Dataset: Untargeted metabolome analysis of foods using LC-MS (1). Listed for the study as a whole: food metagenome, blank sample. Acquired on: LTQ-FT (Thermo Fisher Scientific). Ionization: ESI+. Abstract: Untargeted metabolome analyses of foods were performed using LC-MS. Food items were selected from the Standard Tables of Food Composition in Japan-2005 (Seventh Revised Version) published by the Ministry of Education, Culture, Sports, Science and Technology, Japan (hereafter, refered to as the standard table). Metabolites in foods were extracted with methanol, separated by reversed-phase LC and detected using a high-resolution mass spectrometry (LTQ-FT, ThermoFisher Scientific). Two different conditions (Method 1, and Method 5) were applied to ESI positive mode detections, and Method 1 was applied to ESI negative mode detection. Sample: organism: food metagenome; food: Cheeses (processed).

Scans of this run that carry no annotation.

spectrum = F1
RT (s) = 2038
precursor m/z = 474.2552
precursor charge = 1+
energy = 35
(197.118, 7)
(214.016, 9)
(215.058, 9)
(243.074, 27)
(244.212, 25)
(261.101, 25)
(262.179, 22)
(326.128, 9)
(327.241, 8)
(343.156, 54)
(344.185, 79)
(376.303, 5)
(412.219, 12)
(439.235, 11)
(440.230, 38)
(456.399, 28)
(457.235, 100)
(458.222, 68)
//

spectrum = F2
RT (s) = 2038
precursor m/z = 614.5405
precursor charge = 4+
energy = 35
(529.543, 62)
(554.296, 18)
(673.201, 6)
(705.686, 100)
(738.709, 9)
(1964.214, 9)
(1987.957, 6)
//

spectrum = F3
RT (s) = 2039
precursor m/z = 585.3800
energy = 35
(226.032, 14)
(340.340, 4)
(357.261, 100)
(358.338, 14)
(456.272, 23)
(457.393, 4)
(475.457, 4)
(492.910, 5)
(524.369, 7)
//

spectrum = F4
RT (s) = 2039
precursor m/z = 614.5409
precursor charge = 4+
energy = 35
(529.477, 60)
(554.214, 14)
(705.577, 100)
(738.633, 7)
(1903.649, 4)
(1952.075, 5)
//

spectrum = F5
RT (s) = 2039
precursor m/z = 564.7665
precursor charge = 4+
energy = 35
(479.699, 14)
(504.470, 11)
(606.776, 4)
(639.278, 100)
(672.273, 5)
//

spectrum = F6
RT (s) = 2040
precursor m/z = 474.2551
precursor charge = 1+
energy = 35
(197.118, 5)
(214.099, 9)
(215.098, 5)
(243.122, 23)
(244.213, 14)
(261.078, 28)
(262.159, 16)
(326.153, 7)
(327.111, 5)
(343.166, 60)
(344.174, 52)
(375.190, 4)
(411.146, 4)
(412.298, 9)
(416.381, 8)
(439.250, 13)
(440.208, 24)
(456.252, 27)
(457.292, 100)
(458.265, 40)
//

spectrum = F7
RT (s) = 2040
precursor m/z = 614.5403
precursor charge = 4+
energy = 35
(529.560, 61)
(554.285, 21)
(585.914, 4)
(673.288, 5)
(705.678, 100)
(738.775, 11)
//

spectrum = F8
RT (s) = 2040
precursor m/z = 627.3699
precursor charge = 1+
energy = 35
(211.112, 6)
(217.149, 6)
(294.195, 12)
(312.297, 11)
(318.265, 13)
(365.272, 8)
(367.344, 6)
(383.346, 14)
(393.323, 45)
(411.263, 100)
(528.379, 14)
(583.083, 10)
(591.466, 6)
(609.464, 45)
//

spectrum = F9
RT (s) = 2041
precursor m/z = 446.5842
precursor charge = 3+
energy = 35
(222.142, 7)
(240.216, 9)
(244.229, 5)
(384.984, 26)
(485.411, 6)
(514.365, 6)
(550.096, 100)
(551.089, 8)
(768.557, 29)
(769.486, 9)
//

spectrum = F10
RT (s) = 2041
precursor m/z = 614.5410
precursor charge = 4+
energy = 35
(529.599, 57)
(554.337, 15)
(585.907, 6)
(673.086, 5)
(705.833, 100)
(738.698, 6)
//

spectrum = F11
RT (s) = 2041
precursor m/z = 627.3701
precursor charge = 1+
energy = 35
(211.026, 6)
(217.165, 6)
(294.256, 11)
(312.166, 12)
(318.293, 14)
(365.222, 9)
(367.381, 7)
(383.329, 15)
(393.306, 48)
(411.239, 100)
(528.378, 12)
(583.357, 10)
(591.409, 5)
(609.510, 55)
//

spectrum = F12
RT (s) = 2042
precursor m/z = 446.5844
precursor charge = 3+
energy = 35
(222.113, 10)
(223.123, 6)
(240.106, 15)
(244.192, 4)
(284.260, 6)
(293.161, 5)
(311.228, 4)
(366.338, 9)
(384.945, 36)
(414.439, 4)
(440.245, 5)
(485.383, 8)
(514.622, 15)
(525.513, 5)
(539.006, 5)
(549.926, 100)
(550.593, 57)
(570.372, 10)
(671.495, 7)
(768.520, 38)
(769.583, 15)
(855.534, 5)
//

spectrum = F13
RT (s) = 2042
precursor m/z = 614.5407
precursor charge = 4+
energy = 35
(529.533, 59)
(554.308, 17)
(673.144, 5)
(705.648, 100)
(738.625, 9)
//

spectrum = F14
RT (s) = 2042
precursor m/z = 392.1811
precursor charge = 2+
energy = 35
(217.054, 18)
(245.074, 100)
(374.116, 5)
(538.425, 5)
//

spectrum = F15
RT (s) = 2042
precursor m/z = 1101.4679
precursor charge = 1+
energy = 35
(580.144, 17)
(598.169, 21)
(713.302, 9)
(734.380, 4)
(824.501, 6)
(839.233, 5)
(842.243, 63)
(937.497, 9)
(955.271, 100)
(1083.310, 19)
//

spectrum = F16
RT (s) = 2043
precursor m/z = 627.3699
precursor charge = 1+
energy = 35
(217.145, 6)
(292.256, 4)
(294.262, 11)
(312.272, 14)
(318.213, 14)
(365.207, 8)
(367.311, 8)
(383.334, 13)
(393.227, 40)
(411.315, 100)
(528.296, 11)
(582.870, 4)
(583.482, 6)
(591.422, 5)
(609.515, 44)
//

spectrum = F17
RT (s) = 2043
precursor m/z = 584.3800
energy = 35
(226.075, 12)
(340.341, 6)
(357.216, 100)
(456.282, 21)
(492.823, 5)
(524.356, 6)
(534.733, 6)
(535.647, 4)
//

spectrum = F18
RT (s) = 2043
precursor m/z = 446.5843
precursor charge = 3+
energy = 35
(222.156, 6)
(240.071, 9)
(244.222, 5)
(366.478, 4)
(384.873, 28)
(385.483, 6)
(485.358, 7)
(514.568, 7)
(525.294, 4)
(550.107, 100)
(551.046, 8)
(570.379, 6)
(671.478, 5)
(768.545, 23)
(769.508, 9)
//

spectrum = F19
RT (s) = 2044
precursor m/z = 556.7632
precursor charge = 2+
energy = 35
(433.776, 33)
(439.720, 6)
(448.796, 100)
(457.673, 8)
(466.736, 32)
(538.622, 33)
(765.494, 4)
(788.498, 12)
//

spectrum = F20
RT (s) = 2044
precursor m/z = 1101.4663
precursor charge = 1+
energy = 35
(451.212, 7)
(580.337, 22)
(598.294, 23)
(713.239, 10)
(734.413, 10)
(824.350, 9)
(842.242, 85)
(857.617, 4)
(955.346, 100)
(1083.389, 17)
(1084.589, 11)
//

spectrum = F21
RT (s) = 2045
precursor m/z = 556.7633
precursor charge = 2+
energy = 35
(433.814, 33)
(439.764, 8)
(448.715, 100)
(457.674, 8)
(466.719, 38)
(538.648, 28)
(788.476, 12)
//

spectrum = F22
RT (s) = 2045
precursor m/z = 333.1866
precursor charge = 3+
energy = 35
(242.053, 15)
(263.107, 50)
(312.192, 9)
(318.068, 40)
(321.488, 28)
(327.296, 6)
(350.969, 6)
(354.282, 12)
(357.339, 8)
(359.640, 18)
(368.428, 49)
(378.715, 31)
(379.411, 18)
(400.039, 6)
(425.771, 36)
(426.403, 13)
(434.139, 100)
(434.895, 20)
(442.978, 80)
(494.377, 30)
(495.402, 7)
(605.401, 10)
//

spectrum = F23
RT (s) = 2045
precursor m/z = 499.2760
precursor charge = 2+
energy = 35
(242.064, 6)
(263.124, 29)
(382.265, 4)
(425.803, 14)
(426.431, 6)
(434.074, 10)
(443.001, 6)
(476.453, 9)
(482.019, 29)
(490.344, 9)
(491.044, 6)
(580.505, 5)
(598.489, 6)
(641.446, 5)
(717.583, 4)
(735.482, 100)
(736.483, 30)
(756.461, 36)
(757.544, 10)
//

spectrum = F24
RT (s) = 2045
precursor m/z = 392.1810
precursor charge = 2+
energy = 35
(217.131, 17)
(245.053, 100)
(374.214, 5)
//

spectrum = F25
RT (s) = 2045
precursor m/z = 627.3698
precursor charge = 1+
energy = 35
(211.067, 6)
(217.216, 7)
(294.235, 10)
(312.247, 10)
(318.235, 14)
(365.246, 7)
(367.266, 6)
(383.252, 13)
(393.243, 45)
(394.315, 9)
(411.289, 100)
(412.260, 21)
(528.317, 10)
(583.391, 5)
(609.420, 41)
(610.529, 14)
//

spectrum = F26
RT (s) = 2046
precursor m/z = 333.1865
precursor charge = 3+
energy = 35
(120.094, 6)
(242.173, 10)
(263.229, 61)
(264.151, 6)
(312.052, 16)
(317.986, 36)
(321.438, 33)
(322.296, 6)
(327.208, 7)
(354.380, 18)
(360.000, 18)
(368.274, 52)
(368.912, 11)
(378.878, 46)
(417.071, 7)
(425.948, 43)
(434.169, 100)
(434.858, 16)
(442.953, 83)
(494.357, 35)
(495.398, 7)
(605.473, 10)
//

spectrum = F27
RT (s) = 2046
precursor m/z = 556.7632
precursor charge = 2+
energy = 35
(433.790, 32)
(439.806, 7)
(448.748, 100)
(457.714, 6)
(466.755, 40)
(538.621, 30)
(765.448, 4)
(788.505, 14)
//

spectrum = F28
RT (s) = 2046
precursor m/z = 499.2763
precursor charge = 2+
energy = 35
(263.124, 36)
(357.287, 4)
(400.194, 4)
(426.033, 18)
(434.078, 8)
(442.975, 8)
(476.483, 10)
(482.065, 29)
(490.381, 8)
(491.044, 6)
(580.419, 6)
(598.448, 5)
(641.470, 7)
(707.549, 6)
(717.481, 6)
(735.520, 100)
(736.488, 26)
(756.455, 31)
(757.556, 11)
//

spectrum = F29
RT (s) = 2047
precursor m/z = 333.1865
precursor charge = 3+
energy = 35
(242.119, 14)
(263.124, 62)
(264.135, 8)
(311.977, 11)
(318.004, 52)
(321.177, 8)
(321.826, 29)
(327.395, 34)
(350.974, 6)
(354.395, 12)
(359.611, 18)
(368.428, 64)
(369.577, 7)
(378.757, 35)
(379.479, 18)
(425.994, 48)
(434.214, 100)
(434.930, 26)
(442.861, 54)
(443.601, 29)
(494.339, 31)
(605.556, 9)
//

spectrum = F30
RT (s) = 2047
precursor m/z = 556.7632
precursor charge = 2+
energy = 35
(433.902, 33)
(439.918, 9)
(448.868, 100)
(457.722, 8)
(466.867, 42)
(538.841, 31)
(788.546, 9)
//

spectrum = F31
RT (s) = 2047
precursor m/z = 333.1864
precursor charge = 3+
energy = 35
(225.135, 8)
(242.154, 15)
(263.165, 58)
(264.147, 12)
(318.080, 43)
(321.274, 15)
(321.892, 14)
(327.448, 12)
(350.681, 8)
(354.260, 15)
(359.676, 17)
(368.463, 55)
(378.825, 40)
(408.436, 11)
(416.954, 10)
(425.986, 62)
(434.155, 100)
(434.950, 27)
(442.799, 55)
(443.433, 30)
(494.359, 36)
(605.083, 9)
//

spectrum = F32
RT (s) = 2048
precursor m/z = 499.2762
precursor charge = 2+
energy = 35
(225.088, 4)
(242.124, 5)
(263.138, 41)
(416.889, 6)
(425.912, 18)
(433.980, 9)
(443.001, 8)
(476.439, 11)
(477.049, 4)
(482.118, 24)
(490.601, 13)
(580.456, 6)
(598.543, 5)
(641.474, 8)
(707.449, 5)
(717.535, 6)
(718.550, 5)
(735.491, 100)
(736.499, 39)
(756.452, 36)
(757.503, 14)
//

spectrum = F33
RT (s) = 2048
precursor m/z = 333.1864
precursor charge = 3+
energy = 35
(225.059, 8)
(242.094, 16)
(263.228, 60)
(312.020, 10)
(318.081, 54)
(321.705, 42)
(327.448, 35)
(354.405, 18)
(357.288, 8)
(359.557, 18)
(360.357, 7)
(368.377, 59)
(379.032, 54)
(425.847, 38)
(426.526, 19)
(434.147, 100)
(435.028, 27)
(442.932, 82)
(443.979, 7)
(494.358, 44)
(495.340, 9)
(605.417, 11)
//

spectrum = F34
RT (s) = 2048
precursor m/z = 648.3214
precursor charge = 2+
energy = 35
(450.401, 5)
(468.333, 6)
(526.563, 5)
(566.592, 12)
(575.475, 4)
(605.381, 100)
(606.456, 20)
(631.037, 28)
(639.626, 65)
(673.391, 7)
(691.414, 77)
(692.484, 18)
(702.446, 4)
(828.472, 8)
(849.527, 17)
(850.627, 4)
(920.608, 14)
(921.657, 7)
(1048.590, 21)
(1049.659, 10)
(1149.651, 17)
(1150.764, 8)
//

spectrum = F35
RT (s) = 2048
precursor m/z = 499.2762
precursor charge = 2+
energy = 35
(242.150, 6)
(263.109, 37)
(264.213, 5)
(426.018, 17)
(434.435, 7)
(442.848, 5)
(476.602, 8)
(482.039, 31)
(490.416, 6)
(491.099, 9)
(580.443, 4)
(598.474, 8)
(641.483, 6)
(717.519, 4)
(718.560, 4)
(735.537, 100)
(736.495, 33)
(737.482, 5)
(756.451, 31)
(757.509, 15)
//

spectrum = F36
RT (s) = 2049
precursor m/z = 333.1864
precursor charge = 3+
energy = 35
(225.121, 10)
(242.064, 11)
(263.121, 61)
(264.243, 11)
(312.331, 9)
(318.051, 47)
(321.578, 47)
(327.466, 29)
(345.662, 10)
(354.340, 10)
(359.661, 25)
(368.418, 57)
(378.912, 49)
(417.477, 9)
(425.966, 59)
(434.124, 100)
(434.939, 34)
(442.831, 61)
(443.556, 34)
(494.391, 38)
(495.467, 10)
(605.423, 10)
//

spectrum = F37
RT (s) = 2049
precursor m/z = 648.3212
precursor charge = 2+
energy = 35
(248.178, 5)
(468.267, 5)
(535.573, 5)
(566.422, 7)
(567.097, 6)
(575.543, 8)
(577.412, 4)
(605.419, 100)
(606.466, 16)
(631.052, 23)
(639.604, 50)
(673.401, 8)
(691.422, 71)
(692.521, 22)
(828.534, 5)
(849.523, 18)
(920.564, 12)
(921.542, 5)
(1048.597, 19)
(1049.589, 9)
(1149.624, 14)
(1150.718, 9)
//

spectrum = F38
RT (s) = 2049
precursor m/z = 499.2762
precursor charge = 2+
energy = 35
(242.117, 7)
(263.173, 40)
(264.206, 6)
(400.268, 5)
(426.081, 17)
(434.095, 10)
(442.781, 6)
(476.608, 7)
(482.092, 29)
(490.543, 15)
(598.338, 5)
(641.455, 8)
(707.634, 4)
(735.526, 100)
(736.535, 39)
(737.501, 7)
(756.490, 36)
(757.499, 15)
//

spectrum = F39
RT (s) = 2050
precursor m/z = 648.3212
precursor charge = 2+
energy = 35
(468.388, 6)
(566.448, 6)
(567.158, 5)
(575.891, 6)
(605.391, 100)
(606.479, 29)
(630.929, 9)
(631.590, 15)
(639.722, 56)
(640.607, 9)
(673.344, 8)
(691.425, 74)
(692.427, 28)
(828.476, 9)
(849.527, 13)
(850.609, 6)
(920.493, 10)
(921.566, 6)
(1048.628, 22)
(1049.646, 11)
(1149.730, 10)
(1150.624, 9)
//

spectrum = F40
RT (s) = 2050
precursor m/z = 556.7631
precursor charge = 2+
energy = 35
(433.900, 32)
(439.843, 6)
(448.858, 100)
(457.687, 7)
(466.903, 37)
(538.732, 33)
(547.722, 4)
(788.519, 10)
//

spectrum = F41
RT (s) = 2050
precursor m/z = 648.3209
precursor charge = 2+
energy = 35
(248.158, 5)
(468.372, 7)
(566.647, 10)
(575.441, 8)
(605.377, 100)
(606.482, 23)
(631.054, 26)
(639.654, 49)
(673.360, 9)
(691.406, 70)
(692.413, 20)
(702.388, 4)
(828.467, 6)
(849.521, 16)
(850.569, 5)
(920.568, 13)
(921.640, 6)
(1048.569, 19)
(1049.634, 11)
(1131.729, 4)
(1149.655, 14)
(1150.755, 7)
//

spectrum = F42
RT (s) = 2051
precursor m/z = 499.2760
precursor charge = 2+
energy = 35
(242.207, 6)
(263.143, 38)
(264.217, 5)
(400.319, 4)
(425.880, 17)
(442.793, 6)
(476.522, 7)
(481.995, 24)
(490.568, 15)
(598.443, 5)
(641.562, 7)
(642.523, 5)
(707.520, 4)
(717.510, 6)
(718.491, 5)
(735.435, 100)
(736.501, 32)
(737.525, 5)
(756.501, 34)
(757.544, 14)
//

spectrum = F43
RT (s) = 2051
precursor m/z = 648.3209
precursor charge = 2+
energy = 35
(248.129, 5)
(468.306, 6)
(566.616, 14)
(575.687, 8)
(605.397, 100)
(606.409, 31)
(631.269, 24)
(639.674, 54)
(640.447, 9)
(673.460, 6)
(691.372, 73)
(692.410, 27)
(828.482, 11)
(849.506, 9)
(850.536, 5)
(920.549, 11)
(921.629, 6)
(1048.536, 20)
(1049.633, 11)
(1050.697, 5)
(1149.655, 16)
(1150.572, 8)
//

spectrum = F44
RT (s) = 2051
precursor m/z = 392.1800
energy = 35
(217.140, 17)
(245.151, 100)
(374.155, 6)
//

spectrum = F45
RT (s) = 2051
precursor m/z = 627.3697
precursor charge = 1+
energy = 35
(217.117, 7)
(294.219, 7)
(312.211, 11)
(318.230, 13)
(365.216, 5)
(367.328, 5)
(383.226, 11)
(393.258, 41)
(394.204, 9)
(411.256, 100)
(412.268, 22)
(528.313, 8)
(591.447, 4)
(609.393, 43)
(610.523, 13)
//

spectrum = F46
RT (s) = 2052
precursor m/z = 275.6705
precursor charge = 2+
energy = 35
(132.004, 11)
(239.247, 17)
(252.742, 100)
(256.151, 58)
(266.719, 6)
(295.156, 61)
(296.132, 4)
(419.324, 74)
(420.362, 9)
(437.450, 9)
(451.322, 88)
(452.427, 11)
//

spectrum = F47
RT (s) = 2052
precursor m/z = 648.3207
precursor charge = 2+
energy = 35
(248.259, 5)
(468.326, 5)
(566.596, 9)
(575.492, 8)
(605.377, 100)
(606.445, 23)
(630.808, 12)
(631.565, 15)
(639.454, 32)
(640.121, 29)
(673.441, 9)
(691.380, 65)
(692.417, 19)
(828.513, 6)
(849.566, 11)
(850.489, 5)
(920.525, 12)
(921.568, 8)
(1048.622, 18)
(1049.669, 8)
(1149.645, 12)
(1150.670, 9)
//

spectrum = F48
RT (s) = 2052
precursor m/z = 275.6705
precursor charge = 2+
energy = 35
(132.075, 7)
(239.196, 18)
(252.796, 100)
(256.266, 46)
(257.192, 5)
(266.657, 7)
(295.117, 60)
(296.257, 6)
(419.286, 64)
(420.384, 14)
(437.374, 9)
(451.372, 90)
(452.447, 18)
//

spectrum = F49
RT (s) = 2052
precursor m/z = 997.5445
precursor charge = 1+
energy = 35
(364.267, 5)
(382.335, 4)
(580.505, 15)
(598.536, 7)
(641.553, 7)
(707.579, 15)
(717.485, 11)
(718.481, 5)
(735.564, 100)
(756.527, 4)
(979.580, 9)
//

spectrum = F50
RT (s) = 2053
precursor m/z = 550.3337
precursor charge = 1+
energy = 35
(197.188, 9)
(239.120, 76)
(240.215, 12)
(256.182, 63)
(257.275, 8)
(295.156, 18)
(374.270, 6)
(385.181, 11)
(391.357, 7)
(402.186, 25)
(403.319, 7)
(419.275, 30)
(420.346, 10)
(434.387, 16)
(435.415, 6)
(437.309, 100)
(438.268, 27)
(451.409, 6)
(515.365, 29)
(516.304, 17)
(532.599, 6)
(533.423, 22)
//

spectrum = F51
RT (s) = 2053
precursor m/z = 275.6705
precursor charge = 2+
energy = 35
(131.935, 10)
(239.218, 19)
(252.772, 100)
(256.179, 53)
(257.258, 5)
(295.126, 61)
(296.113, 5)
(419.283, 79)
(420.298, 6)
(437.496, 13)
(451.308, 94)
(452.382, 16)
//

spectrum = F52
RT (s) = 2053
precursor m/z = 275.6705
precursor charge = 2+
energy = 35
(132.019, 9)
(239.146, 23)
(252.849, 100)
(256.208, 54)
(257.148, 8)
(266.834, 5)
(295.151, 57)
(296.227, 10)
(419.297, 70)
(420.337, 15)
(437.378, 10)
(451.382, 84)
(452.416, 23)
//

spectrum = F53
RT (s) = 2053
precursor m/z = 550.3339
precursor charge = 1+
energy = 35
(197.180, 6)
(239.148, 70)
(240.223, 9)
(256.210, 62)
(257.251, 8)
(295.159, 21)
(374.397, 5)
(385.213, 11)
(402.279, 28)
(403.358, 6)
(419.302, 30)
(420.290, 8)
(434.326, 23)
(435.425, 7)
(437.264, 100)
(438.403, 31)
(451.507, 4)
(515.376, 28)
(516.412, 15)
(532.638, 8)
(533.463, 19)
(534.339, 5)
//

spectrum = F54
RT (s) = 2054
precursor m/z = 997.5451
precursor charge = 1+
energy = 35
(382.355, 5)
(580.429, 15)
(598.530, 8)
(641.545, 7)
(707.480, 18)
(717.509, 12)
(718.555, 4)
(735.482, 100)
(756.566, 4)
(979.541, 11)
//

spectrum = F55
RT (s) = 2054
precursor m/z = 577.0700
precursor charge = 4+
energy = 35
(279.171, 10)
(418.489, 6)
(490.891, 10)
(525.062, 9)
(531.794, 10)
(643.674, 5)
(667.099, 6)
(667.734, 6)
(670.156, 7)
(670.841, 12)
(676.541, 100)
(680.412, 14)
(681.140, 8)
(686.514, 6)
(707.386, 7)
(708.547, 7)
(714.768, 5)
(735.792, 20)
(1978.578, 6)
(1989.334, 8)
(1997.521, 5)
(1999.855, 14)
//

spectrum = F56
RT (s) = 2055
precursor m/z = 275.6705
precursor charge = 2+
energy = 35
(131.904, 12)
(239.239, 24)
(252.718, 100)
(256.239, 54)
(266.583, 6)
(295.229, 62)
(296.242, 6)
(419.283, 68)
(420.353, 6)
(437.379, 13)
(451.367, 99)
(452.351, 11)
//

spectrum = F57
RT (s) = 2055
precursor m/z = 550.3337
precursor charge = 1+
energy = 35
(197.167, 5)
(239.149, 62)
(256.257, 49)
(295.166, 15)
(357.373, 4)
(374.255, 4)
(385.311, 6)
(401.773, 7)
(402.409, 20)
(419.231, 27)
(434.387, 22)
(437.399, 100)
(451.333, 5)
(515.406, 23)
(516.357, 9)
(532.695, 6)
(533.463, 13)
//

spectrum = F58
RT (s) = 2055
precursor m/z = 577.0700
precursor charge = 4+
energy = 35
(279.124, 10)
(490.932, 12)
(525.100, 11)
(531.895, 13)
(632.972, 6)
(638.794, 6)
(643.628, 4)
(667.099, 7)
(667.746, 5)
(670.294, 11)
(676.551, 100)
(680.385, 8)
(681.079, 9)
(686.284, 5)
(707.410, 8)
(715.140, 7)
(735.749, 16)
(835.451, 5)
(945.605, 4)
(1191.673, 4)
(1886.985, 4)
(1995.129, 4)
//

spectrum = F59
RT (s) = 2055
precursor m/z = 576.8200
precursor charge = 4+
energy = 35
(279.124, 10)
(490.907, 20)
(524.922, 10)
(527.578, 5)
(531.870, 13)
(632.559, 4)
(638.857, 4)
(643.790, 7)
(667.216, 9)
(670.272, 7)
(670.958, 9)
(676.469, 100)
(680.694, 14)
(686.567, 6)
(707.437, 7)
(708.527, 5)
(735.770, 21)
(835.449, 5)
(1913.381, 11)
(1954.329, 6)
(1980.298, 15)
(1984.256, 5)
//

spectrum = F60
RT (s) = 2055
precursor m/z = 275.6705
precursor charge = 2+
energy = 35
(132.027, 12)
(239.223, 28)
(252.767, 100)
(256.149, 49)
(257.280, 4)
(266.773, 9)
(295.140, 60)
(296.125, 11)
(419.300, 68)
(420.354, 15)
(437.372, 8)
(451.353, 85)
(452.505, 18)
//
